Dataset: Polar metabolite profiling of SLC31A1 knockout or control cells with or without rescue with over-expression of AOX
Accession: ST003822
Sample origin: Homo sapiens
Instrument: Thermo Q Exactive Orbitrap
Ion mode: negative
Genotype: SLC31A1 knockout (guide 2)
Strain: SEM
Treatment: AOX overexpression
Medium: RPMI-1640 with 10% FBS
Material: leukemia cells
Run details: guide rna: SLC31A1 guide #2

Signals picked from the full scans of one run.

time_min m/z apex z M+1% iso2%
6.84 335.062 1.1e6 1 15 -
6.84 163.061 9.6e5 - - -
6.84 333.047 9.1e5 - - -
6.84 165.997 6.9e5 - - -
6.84 154.996 2.9e5 - - -
6.84 291.008 2.5e5 - - -
6.84 125.007 1.8e5 - - -
6.84 315.072 1.3e5 - - -
6.84 288.975 1.3e5 - - -
6.84 657.038 1.1e5 - - -
6.84 243.990 9.8e4 - - -
6.84 244.007 8.2e4 - - -
6.86 439.045 2.2e5 - - -
6.86 378.989 1.9e5 - - -
6.87 321.001 1.2e6 - - -
6.87 203.037 9.8e5 - - -
6.87 120.999 8.6e5 - - -
6.87 151.051 7.8e5 - - -
6.87 367.990 6.1e5 - - -
6.87 109.041 4.6e5 - - -
6.87 141.019 4.5e5 - - -
6.87 189.041 4.2e5 - - -
6.87 124.004 4.1e5 - - -
6.87 159.011 3.8e5 - - -
6.87 289.056 3.2e5 - - -
6.87 594.979 3.1e5 1 24 -
6.87 202.041 2.7e5 - - -
6.87 417.069 2.3e5 - - -
6.87 166.070 2.2e5 - - -
6.87 302.052 1.8e5 - - -
6.87 74.025 1.7e5 - - -
6.87 164.028 1.6e5 - - -
6.87 452.042 1.5e5 - - -
6.87 291.072 1.4e5 - - -
6.87 215.056 1.3e5 - - -
6.87 313.056 1.2e5 - - -
6.87 212.002 1.1e5 - - -
6.87 288.044 1.1e5 - - -
6.87 473.085 1.1e5 - - -
6.87 134.007 1.1e5 - - -
